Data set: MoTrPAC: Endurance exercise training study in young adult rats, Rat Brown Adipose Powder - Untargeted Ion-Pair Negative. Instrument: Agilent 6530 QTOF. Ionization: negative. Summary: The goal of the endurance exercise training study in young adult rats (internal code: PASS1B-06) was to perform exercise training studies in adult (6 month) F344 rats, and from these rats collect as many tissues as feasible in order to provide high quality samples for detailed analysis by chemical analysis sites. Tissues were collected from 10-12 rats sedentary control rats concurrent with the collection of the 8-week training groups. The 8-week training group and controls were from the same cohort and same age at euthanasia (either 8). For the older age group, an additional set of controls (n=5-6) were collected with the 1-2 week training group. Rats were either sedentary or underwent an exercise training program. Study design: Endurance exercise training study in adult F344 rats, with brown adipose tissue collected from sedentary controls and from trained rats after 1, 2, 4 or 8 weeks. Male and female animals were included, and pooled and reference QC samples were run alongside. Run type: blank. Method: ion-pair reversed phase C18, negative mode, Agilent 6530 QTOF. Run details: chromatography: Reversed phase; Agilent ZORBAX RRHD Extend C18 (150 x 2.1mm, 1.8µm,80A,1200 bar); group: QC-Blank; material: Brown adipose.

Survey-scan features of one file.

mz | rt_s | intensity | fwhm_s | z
592.030 | 809 | 2.2e3 | 19 | -
885.061 | 809 | 2.1e3 | 29 | -
443.003 | 809 | 1.9e3 | 13 | -
421.004 | 809 | 1.8e3 | 8 | -
546.025 | 809 | 1.8e3 | 15 | -
901.063 | 809 | 1.7e3 | 36 | -
903.061 | 809 | 1.5e3 | 32 | -
761.041 | 810 | 4.0e3 | 42 | 1
821.046 | 810 | 4.0e3 | 30 | -
797.046 | 810 | 3.9e3 | 45 | -
809.041 | 810 | 3.8e3 | 13 | -
869.059 | 810 | 3.5e3 | 45 | -
813.045 | 810 | 3.3e3 | 26 | 1
825.052 | 810 | 3.2e3 | 26 | -
831.051 | 810 | 3.2e3 | 46 | -
706.043 | 810 | 3.1e3 | 29 | -
656.047 | 810 | 3.1e3 | 21 | -
710.044 | 810 | 2.9e3 | 20 | -
746.041 | 810 | 2.8e3 | 51 | -
594.031 | 810 | 2.8e3 | 39 | -
732.044 | 810 | 2.8e3 | 27 | -
865.055 | 810 | 2.6e3 | 28 | -
668.037 | 810 | 2.4e3 | 29 | -
161.914 | 810 | 1.8e3 | 58 | -
864.076 | 810 | 1.5e3 | 6 | -
925.060 | 810 | 1.4e3 | 14 | -
703.039 | 811 | 4.3e3 | 60 | 1
685.035 | 811 | 4.0e3 | 45 | -
626.035 | 811 | 3.4e3 | 33 | -
829.051 | 811 | 3.3e3 | 44 | -
660.041 | 811 | 3.3e3 | 9 | -
847.050 | 811 | 3.2e3 | 33 | -
491.000 | 811 | 3.2e3 | 9 | -
819.058 | 811 | 3.1e3 | 24 | -
646.036 | 811 | 3.1e3 | 30 | -
543.015 | 811 | 3.1e3 | 11 | -
712.046 | 811 | 2.8e3 | 31 | -
861.061 | 811 | 2.8e3 | 23 | 1
839.060 | 811 | 2.7e3 | 16 | -
804.056 | 811 | 2.7e3 | 35 | -
688.042 | 811 | 2.6e3 | 11 | -
877.059 | 811 | 2.3e3 | 39 | 1
499.010 | 811 | 2.1e3 | 24 | -
808.043 | 811 | 1.8e3 | 8 | -
846.052 | 811 | 1.6e3 | 7 | -
872.058 | 811 | 1.4e3 | 12 | -
815.055 | 812 | 3.9e3 | 31 | 1
819.046 | 812 | 3.3e3 | 40 | -
867.051 | 812 | 2.6e3 | 51 | -
430.997 | 812 | 2.5e3 | 8 | -
826.038 | 812 | 2.4e3 | 36 | -
698.105 | 812 | 2.3e3 | 9 | -
897.054 | 812 | 2.2e3 | 23 | -
875.056 | 812 | 2.1e3 | 34 | -
899.056 | 812 | 2.0e3 | 32 | -
985.000 | 812 | 1.9e3 | 7 | -
532.014 | 812 | 1.8e3 | 17 | -
939.053 | 812 | 1.4e3 | 20 | -
961.083 | 812 | 1.3e3 | 4 | -
793.046 | 812 | 3.7e3 | 54 | 1
849.055 | 812 | 3.1e3 | 43 | -
851.055 | 812 | 2.9e3 | 43 | 1
652.028 | 812 | 2.4e3 | 23 | -
714.047 | 812 | 2.3e3 | 9 | -
1124.209 | 812 | 1.7e3 | 14 | -
811.051 | 813 | 4.3e3 | 37 | -
801.044 | 813 | 4.2e3 | 48 | 1
749.043 | 813 | 3.8e3 | 61 | -
813.057 | 813 | 3.7e3 | 17 | -
670.032 | 813 | 3.3e3 | 23 | -
845.053 | 813 | 3.3e3 | 45 | -
770.044 | 813 | 3.0e3 | 37 | -
674.050 | 813 | 2.9e3 | 8 | -
598.028 | 813 | 2.8e3 | 18 | -
841.054 | 813 | 2.7e3 | 28 | -
680.039 | 813 | 2.6e3 | 18 | -
654.034 | 813 | 2.6e3 | 12 | -
871.062 | 813 | 2.4e3 | 13 | 1
416.275 | 813 | 2.1e3 | 10 | -
840.056 | 813 | 2.1e3 | 31 | -
550.013 | 813 | 2.1e3 | 22 | -
59.518 | 813 | 1.9e3 | 8 | -
858.049 | 813 | 1.8e3 | 12 | -
59.636 | 813 | 1.5e3 | 5 | -
62.988 | 813 | 1.4e3 | 12 | -
860.054 | 813 | 1.4e3 | 20 | -
649.030 | 814 | 4.3e3 | 66 | -
717.040 | 814 | 4.2e3 | 54 | 1
705.030 | 814 | 4.2e3 | 28 | -
785.046 | 814 | 4.1e3 | 47 | 1
692.045 | 814 | 3.4e3 | 49 | -
674.038 | 814 | 3.1e3 | 23 | -
720.046 | 814 | 3.0e3 | 28 | -
760.047 | 814 | 2.6e3 | 38 | -
774.054 | 814 | 2.5e3 | 30 | -
883.055 | 814 | 2.3e3 | 47 | 1
846.070 | 814 | 1.8e3 | 10 | -
59.557 | 814 | 1.7e3 | 7 | -
882.071 | 814 | 1.5e3 | 38 | -
933.065 | 814 | 1.4e3 | 14 | -
